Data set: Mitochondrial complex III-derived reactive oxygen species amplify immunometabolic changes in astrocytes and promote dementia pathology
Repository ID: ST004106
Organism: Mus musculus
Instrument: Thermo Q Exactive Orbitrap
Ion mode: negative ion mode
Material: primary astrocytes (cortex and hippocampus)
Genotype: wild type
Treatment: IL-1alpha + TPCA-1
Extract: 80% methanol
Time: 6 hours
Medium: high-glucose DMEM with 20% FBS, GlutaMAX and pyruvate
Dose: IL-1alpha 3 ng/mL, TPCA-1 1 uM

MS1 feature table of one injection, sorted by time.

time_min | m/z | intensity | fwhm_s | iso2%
10.34 | 165.019 | 3.8e5 | 5 | -
10.34 | 300.039 | 3.6e5 | 22 | -
10.34 | 168.018 | 3.2e5 | 12 | -
10.34 | 216.098 | 3.2e5 | 5 | -
10.34 | 292.072 | 3.1e5 | 6 | -
10.34 | 286.070 | 2.9e5 | 12 | -
10.34 | 141.019 | 2.8e5 | 8 | -
10.34 | 217.015 | 2.4e5 | 8 | -
10.34 | 349.071 | 2.4e5 | 6 | -
10.34 | 376.101 | 2.2e5 | 8 | -
10.34 | 147.030 | 2.2e5 | 21 | -
10.34 | 139.003 | 2.2e5 | 54 | -
10.34 | 169.025 | 2.0e5 | 12 | -
10.34 | 135.895 | 1.7e5 | 7 | -
10.34 | 115.004 | 1.6e5 | 13 | -
10.34 | 416.125 | 1.4e5 | 5 | -
10.34 | 192.036 | 1.3e5 | 4 | -
10.34 | 295.007 | 1.3e5 | 11 | -
10.34 | 192.051 | 1.2e5 | 5 | -
10.34 | 123.902 | 1.1e5 | 8 | -
10.34 | 239.925 | 1.0e5 | 6 | -
10.34 | 288.067 | 9.2e4 | 4 | -
10.34 | 379.101 | 8.0e4 | 5 | -
10.34 | 96.009 | 7.8e4 | 15 | -
10.34 | 197.940 | 7.6e4 | 13 | -
10.36 | 241.029 | 3.8e5 | 8 | -
10.36 | 201.935 | 3.5e5 | 6 | -
10.36 | 190.892 | 3.4e5 | 8 | -
10.36 | 79.957 | 3.3e5 | 5 | -
10.36 | 361.007 | 2.7e5 | 8 | -
10.36 | 203.932 | 2.5e5 | 7 | -
10.36 | 282.033 | 2.0e5 | 11 | -
10.36 | 205.053 | 1.9e5 | 7 | -
10.36 | 190.039 | 1.7e5 | 11 | -
10.36 | 251.096 | 1.4e5 | 9 | -
10.36 | 217.114 | 1.4e5 | 5 | -
10.36 | 246.057 | 1.2e5 | 7 | -
10.36 | 154.027 | 1.1e5 | 6 | -
10.36 | 110.899 | 8.5e4 | 5 | -
10.38 | 364.118 | 2.3e5 | 11 | -
10.38 | 330.481 | 1.5e5 | 14 | -
10.38 | 155.011 | 1.3e5 | 5 | -
10.38 | 328.962 | 8.8e4 | 8 | -
10.38 | 836.004 | 7.3e4 | 5 | -
10.38 | 836.670 | 7.2e4 | 7 | -
10.40 | 154.933 | 3.6e5 | 37 | -
10.40 | 286.912 | 3.6e5 | 7 | -
10.40 | 89.969 | 3.5e5 | 11 | -
10.40 | 227.103 | 1.8e5 | 9 | -
10.40 | 219.927 | 1.5e5 | 9 | -
10.40 | 215.114 | 1.5e5 | 7 | -
10.40 | 301.982 | 1.2e5 | 9 | -
10.40 | 139.015 | 1.2e5 | 15 | -
10.40 | 357.981 | 9.1e4 | 6 | -
10.40 | 694.665 | 8.0e4 | 20 | -
10.40 | 409.985 | 7.3e4 | 9 | -
10.40 | 127.943 | 7.0e4 | 8 | -
10.40 | 378.098 | 6.5e4 | 6 | -
10.40 | 217.083 | 5.9e4 | 8 | -
10.42 | 124.000 | 4.1e5 | 7 | -
10.42 | 197.973 | 3.0e5 | 11 | -
10.42 | 144.970 | 2.9e5 | 11 | -
10.42 | 329.482 | 2.4e5 | 9 | -
10.42 | 217.930 | 2.2e5 | 9 | -
10.42 | 123.949 | 2.0e5 | 20 | -
10.42 | 248.979 | 1.5e5 | 11 | -
10.42 | 316.080 | 1.4e5 | 12 | -
10.42 | 250.945 | 1.3e5 | 5 | -
10.42 | 695.996 | 1.2e5 | 5 | -
10.42 | 356.982 | 1.2e5 | 16 | -
10.42 | 327.485 | 1.1e5 | 5 | -
10.42 | 499.655 | 1.1e5 | 6 | -
10.42 | 236.113 | 1.0e5 | 8 | -
10.42 | 418.000 | 1.0e5 | 18 | -
10.42 | 353.987 | 9.3e4 | 8 | -
10.42 | 136.863 | 8.7e4 | 7 | -
10.42 | 91.967 | 8.5e4 | 9 | -
10.42 | 348.888 | 8.1e4 | 5 | -
10.42 | 199.970 | 6.9e4 | 13 | -
10.42 | 289.116 | 6.8e4 | 9 | -
10.42 | 173.968 | 3.9e4 | 8 | -
10.44 | 125.946 | 2.2e5 | 11 | -
10.44 | 160.842 | 6.7e4 | 8 | -
10.44 | 110.917 | 6.1e4 | 8 | -
10.44 | 107.025 | 5.9e4 | 12 | -
10.44 | 272.007 | 5.2e4 | 11 | -
10.44 | 206.103 | 3.2e4 | 6 | -
10.46 | 112.986 | 3.9e5 | 22 | -
10.46 | 326.064 | 3.7e5 | 13 | 33
10.46 | 145.047 | 3.5e5 | 11 | -
10.46 | 98.025 | 3.0e5 | 41 | -
10.46 | 242.978 | 2.1e5 | 18 | -
10.46 | 396.005 | 2.1e5 | 14 | -
10.46 | 382.074 | 2.0e5 | 13 | -
10.46 | 145.037 | 1.7e5 | 7 | -
10.46 | 521.033 | 1.6e5 | 8 | -
10.46 | 108.920 | 1.3e5 | 20 | -
10.46 | 72.993 | 1.3e5 | 47 | -
10.46 | 156.931 | 1.2e5 | 21 | -
10.46 | 111.947 | 1.1e5 | 9 | -
10.46 | 286.978 | 1.0e5 | 16 | -
10.46 | 106.981 | 1.0e5 | 8 | -
10.46 | 693.998 | 8.7e4 | 6 | -
10.46 | 498.989 | 7.5e4 | 15 | -
10.46 | 624.065 | 4.6e4 | 5 | -
10.46 | 366.976 | 4.5e4 | 11 | -
10.46 | 139.999 | 3.9e4 | 16 | -
10.46 | 127.998 | 3.4e4 | 20 | -
10.48 | 499.051 | 2.5e5 | 7 | -
10.48 | 413.134 | 2.5e5 | 6 | -
10.48 | 354.985 | 1.7e5 | 12 | -
10.48 | 159.984 | 1.5e5 | 9 | -
10.48 | 328.484 | 1.4e5 | 15 | -
10.48 | 246.982 | 1.3e5 | 7 | -
10.48 | 405.117 | 9.6e4 | 7 | -
10.48 | 305.976 | 8.8e4 | 11 | -
10.48 | 153.937 | 8.2e4 | 18 | -
10.48 | 133.052 | 6.5e4 | 7 | -
10.48 | 345.078 | 3.9e4 | 13 | -
10.48 | 195.006 | 3.7e4 | 16 | -
10.50 | 270.076 | 2.2e5 | 8 | -
10.50 | 112.015 | 1.9e5 | 49 | -
10.50 | 125.001 | 1.7e5 | 24 | -
10.50 | 213.017 | 1.5e5 | 20 | -
10.50 | 183.006 | 1.5e5 | 12 | -
10.50 | 179.011 | 1.1e5 | 14 | -
10.50 | 266.982 | 8.6e4 | 11 | -
10.50 | 114.002 | 8.5e4 | 21 | -
10.50 | 200.022 | 3.7e4 | 9 | -
10.50 | 128.888 | 3.2e4 | 8 | -
10.50 | 321.129 | 3.0e4 | 8 | -
10.50 | 202.970 | 2.9e4 | 12 | -
10.51 | 199.001 | 4.0e5 | 18 | -
10.51 | 310.103 | 3.4e5 | 14 | -
10.51 | 217.038 | 3.1e5 | 11 | -
10.51 | 219.045 | 2.9e5 | 9 | -
10.51 | 331.071 | 2.4e5 | 16 | -
10.51 | 166.975 | 2.4e5 | 15 | -
10.51 | 157.037 | 2.3e5 | 8 | -
10.51 | 412.072 | 2.2e5 | 12 | -
10.51 | 126.031 | 1.6e5 | 81 | -
10.51 | 128.048 | 1.5e5 | 13 | -
10.51 | 188.104 | 1.4e5 | 13 | -
10.51 | 218.940 | 1.2e5 | 34 | -
10.51 | 173.082 | 9.6e4 | 21 | -
10.51 | 381.000 | 8.0e4 | 11 | -
10.51 | 142.038 | 7.5e4 | 14 | -
10.51 | 302.981 | 7.3e4 | 8 | -
10.53 | 80.975 | 1.7e5 | 31 | -
10.55 | 168.832 | 2.7e5 | 8 | -
10.55 | 232.924 | 2.7e5 | 26 | -
10.55 | 292.072 | 1.8e5 | 8 | -
10.55 | 216.099 | 1.6e5 | 8 | -
10.55 | 197.808 | 1.6e5 | 7 | -
10.55 | 268.901 | 1.5e5 | 9 | -
10.55 | 216.045 | 1.1e5 | 12 | -
10.55 | 270.898 | 8.6e4 | 11 | -
10.55 | 175.946 | 8.3e4 | 11 | -
10.57 | 258.982 | 2.7e5 | 8 | -
10.57 | 260.980 | 2.4e5 | 8 | -
10.57 | 170.045 | 2.3e5 | 16 | -
10.57 | 346.072 | 1.9e5 | 11 | -
10.57 | 292.058 | 1.3e5 | 9 | -
10.57 | 84.045 | 1.2e5 | 14 | -
10.57 | 241.983 | 8.9e4 | 14 | -
10.57 | 154.947 | 8.5e4 | 16 | -
10.57 | 138.031 | 8.2e4 | 13 | -
10.57 | 127.056 | 7.2e4 | 11 | -
10.57 | 126.039 | 7.2e4 | 14 | -
10.57 | 203.008 | 6.5e4 | 8 | -
10.57 | 388.024 | 6.3e4 | 8 | -
10.57 | 498.324 | 6.3e4 | 16 | -
10.59 | 102.020 | 2.5e5 | 84 | -
10.59 | 155.001 | 7.1e4 | 6 | -
10.59 | 172.098 | 5.4e4 | 8 | -
10.61 | 164.012 | 2.5e5 | 20 | -
10.61 | 134.865 | 2.2e5 | 19 | -
10.61 | 145.043 | 1.6e5 | 15 | -
10.61 | 136.863 | 1.2e5 | 7 | -
10.61 | 128.030 | 1.1e5 | 13 | -
10.61 | 203.933 | 1.1e5 | 8 | -
10.61 | 205.931 | 1.1e5 | 6 | -
10.61 | 200.951 | 9.5e4 | 18 | -
10.61 | 128.039 | 8.2e4 | 8 | -
10.61 | 260.918 | 6.5e4 | 13 | -
10.61 | 178.060 | 5.5e4 | 8 | -
10.61 | 233.988 | 5.3e4 | 9 | -
10.63 | 128.010 | 3.6e5 | 75 | -
10.63 | 225.915 | 2.7e5 | 7 | -
10.63 | 227.913 | 2.6e5 | 8 | -
10.63 | 168.043 | 2.6e5 | 17 | -
10.63 | 203.020 | 2.5e5 | 15 | -
10.63 | 82.972 | 6.6e4 | 24 | -
10.63 | 129.032 | 6.5e4 | 9 | -
10.63 | 191.893 | 4.1e4 | 6 | -
10.63 | 140.994 | 4.0e4 | 9 | -
10.63 | 292.946 | 3.5e4 | 11 | -
10.65 | 106.923 | 9.7e4 | 16 | -
10.65 | 258.975 | 9.6e4 | 15 | -
10.65 | 182.825 | 8.9e4 | 5 | -
10.65 | 154.993 | 4.0e4 | 12 | -
10.65 | 239.924 | 4.0e4 | 5 | -
10.65 | 184.061 | 3.5e4 | 5 | -
10.67 | 166.009 | 6.8e4 | 14 | -
10.71 | 123.028 | 3.5e4 | 5 | -
10.73 | 136.877 | 2.8e5 | 14 | -
10.73 | 232.979 | 5.9e4 | 12 | -
10.73 | 86.025 | 4.5e4 | 7 | -
10.73 | 358.912 | 3.5e4 | 6 | -
10.75 | 276.931 | 3.9e5 | 17 | -
10.75 | 316.114 | 3.2e5 | 21 | -
10.75 | 133.887 | 2.5e5 | 17 | -
10.75 | 138.875 | 2.4e5 | 15 | -
10.75 | 346.891 | 2.3e5 | 17 | -
10.75 | 662.101 | 2.2e5 | 12 | -
10.75 | 286.880 | 1.9e5 | 15 | -
10.75 | 155.911 | 1.4e5 | 20 | -
10.75 | 257.925 | 1.4e5 | 14 | -
10.75 | 166.029 | 1.2e5 | 8 | -
10.75 | 150.034 | 1.2e5 | 7 | -
10.75 | 233.934 | 1.1e5 | 9 | -
10.75 | 348.888 | 1.0e5 | 12 | -
10.75 | 275.935 | 9.5e4 | 19 | -
10.75 | 140.873 | 9.2e4 | 13 | -
10.75 | 756.023 | 9.2e4 | 8 | -
10.75 | 380.905 | 8.6e4 | 20 | -
10.75 | 406.902 | 8.5e4 | 6 | -
10.75 | 173.968 | 8.4e4 | 13 | -
10.75 | 235.931 | 8.2e4 | 9 | -
10.75 | 434.892 | 7.5e4 | 12 | -
10.75 | 167.023 | 6.1e4 | 6 | -
10.75 | 278.928 | 5.7e4 | 8 | -
10.75 | 136.040 | 5.5e4 | 13 | -
10.77 | 264.109 | 4.0e5 | 9 | -
10.77 | 234.931 | 3.9e5 | 21 | -
10.77 | 311.912 | 2.8e5 | 11 | -
10.77 | 300.085 | 1.5e5 | 8 | -
10.77 | 288.877 | 1.4e5 | 18 | -
10.77 | 176.961 | 1.0e5 | 31 | -
10.77 | 157.908 | 1.0e5 | 11 | -
10.77 | 356.915 | 9.2e4 | 19 | -
10.77 | 277.931 | 7.8e4 | 8 | -
10.77 | 146.866 | 6.1e4 | 9 | -
10.77 | 302.082 | 5.9e4 | 6 | -
10.77 | 155.010 | 4.6e4 | 5 | -
10.79 | 251.945 | 3.2e5 | 17 | -
10.79 | 253.941 | 2.4e5 | 19 | -
10.79 | 720.060 | 1.7e5 | 13 | -
10.79 | 236.928 | 1.7e5 | 22 | -
10.79 | 259.920 | 8.4e4 | 17 | -
10.79 | 169.098 | 7.8e4 | 13 | -
10.79 | 356.132 | 5.4e4 | 12 | -
10.81 | 174.964 | 3.1e5 | 9 | -
10.81 | 143.046 | 2.9e5 | 11 | -
10.81 | 95.976 | 2.9e5 | 17 | -
10.81 | 318.022 | 2.0e5 | 9 | -
10.81 | 206.049 | 1.5e5 | 9 | -
10.81 | 190.039 | 1.5e5 | 15 | -
10.81 | 140.913 | 1.4e5 | 13 | -
10.81 | 150.886 | 1.3e5 | 18 | -
10.81 | 311.037 | 1.3e5 | 8 | -
10.81 | 226.096 | 7.8e4 | 8 | -
10.81 | 316.026 | 7.7e4 | 9 | -
10.81 | 758.021 | 7.7e4 | 8 | -
10.81 | 334.912 | 6.5e4 | 12 | -
10.81 | 663.103 | 6.2e4 | 6 | -
10.81 | 580.163 | 5.6e4 | 11 | -
10.83 | 348.087 | 2.7e5 | 9 | -
10.83 | 152.872 | 2.7e5 | 20 | -
10.83 | 135.895 | 2.3e5 | 26 | -
10.83 | 411.088 | 2.0e5 | 8 | -
10.83 | 152.023 | 2.0e5 | 7 | -
10.83 | 246.057 | 1.9e5 | 17 | -
10.83 | 154.869 | 1.8e5 | 20 | -
10.83 | 214.037 | 1.7e5 | 6 | -
10.83 | 269.014 | 1.7e5 | 11 | -
10.83 | 389.038 | 1.7e5 | 8 | -
10.83 | 387.040 | 1.6e5 | 9 | -
10.83 | 336.898 | 1.5e5 | 14 | -
10.83 | 298.028 | 1.5e5 | 11 | -
10.83 | 386.038 | 1.4e5 | 9 | -
10.83 | 214.057 | 1.3e5 | 11 | -
10.83 | 169.944 | 1.3e5 | 6 | -
10.83 | 110.899 | 1.3e5 | 15 | -
10.83 | 167.947 | 1.3e5 | 7 | -
10.83 | 108.902 | 1.3e5 | 21 | -
10.83 | 98.974 | 1.3e5 | 13 | -
10.83 | 395.999 | 1.1e5 | 7 | -
10.83 | 162.020 | 1.0e5 | 108 | -
10.83 | 307.129 | 1.0e5 | 8 | -
10.83 | 155.059 | 9.0e4 | 20 | -
10.83 | 184.985 | 8.0e4 | 13 | -
10.83 | 176.944 | 7.6e4 | 11 | -
10.83 | 215.092 | 6.8e4 | 17 | -
10.83 | 151.051 | 6.3e4 | 93 | -
10.83 | 221.047 | 6.1e4 | 7 | -
10.85 | 309.968 | 3.8e5 | 9 | -
10.85 | 288.909 | 3.0e5 | 13 | -
10.85 | 171.066 | 2.9e5 | 14 | -
10.85 | 132.030 | 1.5e5 | 13 | -
10.85 | 175.946 | 1.4e5 | 12 | -
10.85 | 311.965 | 1.3e5 | 8 | -
10.85 | 110.001 | 1.3e5 | 8 | -
10.85 | 234.914 | 1.1e5 | 13 | -
10.85 | 303.997 | 1.0e5 | 8 | -
10.85 | 252.924 | 9.8e4 | 11 | -
10.85 | 162.023 | 9.6e4 | 12 | -
10.85 | 286.070 | 9.1e4 | 15 | -
10.85 | 142.910 | 9.1e4 | 13 | -
10.85 | 139.017 | 8.0e4 | 25 | -
10.85 | 248.054 | 7.7e4 | 12 | -
10.85 | 283.058 | 6.6e4 | 7 | -
10.85 | 173.957 | 6.6e4 | 15 | -
10.85 | 154.881 | 6.4e4 | 15 | -
10.85 | 362.102 | 6.0e4 | 13 | -
10.87 | 283.030 | 3.1e5 | 9 | -
10.87 | 321.130 | 3.1e5 | 11 | -
10.87 | 133.014 | 2.9e5 | 18 | -
10.87 | 168.832 | 2.8e5 | 6 | -
10.87 | 219.045 | 2.8e5 | 5 | -
10.87 | 216.099 | 2.7e5 | 6 | -
10.87 | 250.093 | 2.6e5 | 18 | -
10.87 | 180.088 | 2.3e5 | 9 | -
10.87 | 321.003 | 2.2e5 | 7 | -
10.87 | 300.039 | 2.2e5 | 21 | -
10.87 | 231.098 | 2.2e5 | 19 | -
10.87 | 258.982 | 2.1e5 | 7 | -
10.87 | 260.980 | 2.1e5 | 9 | -
10.87 | 163.839 | 1.9e5 | 8 | -
10.87 | 231.027 | 1.9e5 | 17 | -
10.87 | 440.154 | 1.7e5 | 8 | -
10.87 | 339.086 | 1.6e5 | 12 | -
10.87 | 263.125 | 1.6e5 | 9 | -
10.87 | 571.229 | 1.4e5 | 8 | -
10.87 | 361.045 | 1.4e5 | 11 | -
10.87 | 157.036 | 1.4e5 | 9 | -
10.87 | 208.009 | 1.3e5 | 7 | -
10.87 | 127.076 | 1.2e5 | 11 | -
10.87 | 197.808 | 1.1e5 | 17 | -
10.87 | 169.834 | 1.0e5 | 12 | -
10.87 | 211.001 | 9.6e4 | 13 | -
10.87 | 361.007 | 9.6e4 | 11 | -
10.87 | 339.063 | 9.4e4 | 11 | -
10.87 | 287.911 | 9.3e4 | 12 | -
10.87 | 487.050 | 9.3e4 | 7 | -
10.87 | 170.024 | 9.3e4 | 8 | -
10.87 | 160.842 | 8.2e4 | 18 | -
10.87 | 135.971 | 7.2e4 | 81 | -
10.87 | 138.031 | 7.0e4 | 42 | -
10.89 | 416.178 | 3.4e5 | 8 | -
10.89 | 329.966 | 3.3e5 | 11 | -
10.89 | 237.124 | 2.8e5 | 18 | -
10.89 | 391.076 | 2.6e5 | 11 | -
10.89 | 285.986 | 2.1e5 | 8 | -
10.89 | 218.049 | 1.8e5 | 12 | -
10.89 | 331.962 | 1.7e5 | 11 | -
10.89 | 522.170 | 1.7e5 | 9 | -
10.89 | 188.093 | 1.6e5 | 14 | -
10.89 | 132.900 | 1.4e5 | 27 | -
10.89 | 389.921 | 9.9e4 | 7 | -
10.89 | 381.098 | 9.3e4 | 11 | -
10.89 | 208.924 | 8.4e4 | 11 | -
10.89 | 120.012 | 7.9e4 | 8 | -
10.89 | 147.041 | 7.5e4 | 8 | -
10.89 | 347.103 | 7.5e4 | 17 | -
10.89 | 201.077 | 7.0e4 | 24 | -
10.91 | 211.931 | 4.2e5 | 13 | -
10.91 | 212.928 | 3.8e5 | 12 | -
10.91 | 182.012 | 1.3e5 | 9 | -
10.91 | 393.073 | 1.1e5 | 9 | -
10.91 | 137.892 | 1.1e5 | 13 | -
10.91 | 173.082 | 1.1e5 | 18 | -
10.91 | 203.056 | 9.1e4 | 97 | -
10.91 | 278.069 | 5.7e4 | 8 | -
10.93 | 245.052 | 3.2e5 | 13 | -
10.93 | 199.955 | 3.1e5 | 12 | -
10.93 | 379.100 | 2.6e5 | 12 | -
10.93 | 150.023 | 2.6e5 | 10 | -
10.93 | 100.946 | 2.5e5 | 24 | -
10.93 | 194.906 | 1.7e5 | 12 | -
10.93 | 287.981 | 1.6e5 | 11 | -
10.93 | 509.044 | 1.6e5 | 8 | -
10.93 | 152.884 | 1.5e5 | 17 | -
10.93 | 161.065 | 1.4e5 | 14 | -
10.93 | 164.002 | 1.1e5 | 11 | -
10.93 | 201.952 | 9.1e4 | 7 | -
10.93 | 329.075 | 8.0e4 | 7 | -
10.93 | 231.908 | 6.8e4 | 7 | -
10.93 | 366.026 | 6.2e4 | 8 | -
10.95 | 170.833 | 2.3e5 | 18 | -
10.95 | 168.836 | 1.5e5 | 18 | -
10.95 | 278.000 | 9.4e4 | 11 | -
10.95 | 118.969 | 5.9e4 | 30 | -
10.95 | 139.999 | 5.3e4 | 29 | -
10.97 | 293.099 | 2.2e5 | 12 | -
10.97 | 163.991 | 2.1e5 | 10 | -
10.97 | 172.830 | 1.5e5 | 19 | -
10.97 | 556.164 | 1.4e5 | 12 | -
10.97 | 170.997 | 1.0e5 | 18 | -
10.97 | 192.033 | 6.9e4 | 11 | -
